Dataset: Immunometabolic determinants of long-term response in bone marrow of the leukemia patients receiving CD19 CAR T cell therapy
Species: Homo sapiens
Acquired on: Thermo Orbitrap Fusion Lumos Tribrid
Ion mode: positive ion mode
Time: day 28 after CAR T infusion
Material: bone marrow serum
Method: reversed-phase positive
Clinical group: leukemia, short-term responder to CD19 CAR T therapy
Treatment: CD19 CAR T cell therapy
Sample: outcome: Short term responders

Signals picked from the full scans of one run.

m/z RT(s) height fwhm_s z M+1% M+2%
718.9032 677 1.1e6 4 - - -
660.4641 677 1.1e6 6 - - -
762.5317 677 1.9e6 19 - - -
723.5016 677 1.5e6 12 - - -
730.1108 677 1.2e6 6 - - -
826.7735 677 1.1e6 7 - - -
787.8033 677 1.1e6 10 - - -
788.7479 677 1.0e6 6 - - -
731.0066 677 1.0e6 6 3 118 -
844.3843 677 9.8e5 6 - - -
186.9811 678 4.6e6 89 - - -
806.7599 678 1.8e6 3 - - -
772.5346 678 1.3e6 12 - - -
780.1441 678 1.3e6 11 - - -
751.2785 678 1.2e6 2 - - -
748.1860 678 1.2e6 8 - - -
789.5455 678 1.2e6 13 - - -
789.1499 678 1.1e6 7 - - -
768.1352 678 1.1e6 4 - - -
748.1218 678 1.1e6 3 - - -
804.0534 678 1.1e6 3 - - -
145.9544 678 9.5e5 40 - - -
228.1961 678 1.7e6 9 - - -
142.9912 678 1.4e6 21 - - -
817.9685 678 1.3e6 8 - - -
750.9245 678 1.3e6 7 - - -
750.7248 678 1.2e6 3 - - -
809.1622 678 1.1e6 6 - - -
806.9618 678 8.8e5 6 - - -
779.8733 679 1.6e6 5 - - -
748.0203 679 1.6e6 14 3 96 -
739.1170 679 1.5e6 3 - - -
723.8372 679 1.4e6 5 - - -
716.4976 679 1.3e6 10 - - -
818.1673 679 1.0e6 9 - - -
699.4873 679 1.0e6 6 - - -
836.5714 679 1.0e6 9 - - -
736.5131 679 9.6e5 6 - - -
798.5579 680 1.6e6 6 - - -
750.5215 680 1.5e6 8 - - -
759.9308 680 1.3e6 10 - - -
780.0402 680 1.2e6 4 - - -
762.6946 680 9.7e5 6 3 82 -
853.3887 680 9.6e5 5 - - -
759.5296 680 1.6e6 14 - - -
826.9730 680 1.4e6 9 - - -
721.7068 680 1.3e6 6 - - -
537.4135 680 1.1e6 3 - - -
467.3732 680 8.8e5 4 - - -
469.3888 681 5.9e6 3 - - -
459.2664 681 2.4e6 4 1 44 -
504.3212 681 2.1e6 4 - - -
814.0646 681 1.3e6 6 - - -
514.4464 681 1.3e6 8 - - -
266.1386 681 1.1e6 26 - - -
497.2728 681 1.0e6 11 - - -
598.3649 681 9.9e5 2 - - -
347.2258 681 9.8e5 14 - - -
491.3710 681 6.7e6 3 1 32 -
123.0804 681 5.8e6 32 - - -
118.0651 681 2.0e6 27 - - -
586.5037 681 1.6e6 3 - - -
397.1835 681 1.6e6 9 - - -
853.5905 681 1.4e6 6 - - -
856.1915 681 1.3e6 4 - - -
758.0268 681 1.3e6 6 - - -
372.2381 681 1.3e6 22 - - -
483.2566 681 1.2e6 13 - - -
886.3674 681 1.1e6 3 - - -
498.4522 681 1.0e6 6 - - -
395.2204 682 4.7e6 4 1 25 49
558.4729 682 3.5e6 2 1 47 -
360.2382 682 2.8e6 23 - - -
353.1572 682 2.8e6 9 - - -
519.4042 682 2.7e6 3 - - -
420.2595 682 2.6e6 19 - - -
299.2586 682 2.3e6 2 - - -
323.1467 682 2.3e6 9 - - -
302.1965 682 2.2e6 30 - - -
281.2476 682 2.2e6 2 - - -
381.1886 682 2.1e6 9 - - -
476.2855 682 1.9e6 17 - - -
425.2151 682 1.7e6 9 - - -
541.3867 682 1.7e6 3 - - -
439.2305 682 1.7e6 10 - - -
475.3766 682 1.7e6 4 - - -
460.2908 682 1.7e6 27 - - -
464.2851 682 1.5e6 13 - - -
489.3558 682 1.4e6 2 - - -
478.3011 682 1.4e6 21 - - -
390.2125 682 1.4e6 3 - - -
395.2048 682 1.4e6 14 - - -
334.1861 682 1.3e6 27 - - -
309.1312 682 1.3e6 11 - - -
430.2801 682 1.3e6 30 - - -
351.1782 682 1.3e6 10 - - -
434.2386 682 1.2e6 22 - - -
320.2070 682 1.1e6 15 - - -
449.3622 682 1.1e6 5 - - -
515.3712 682 1.1e6 6 - - -
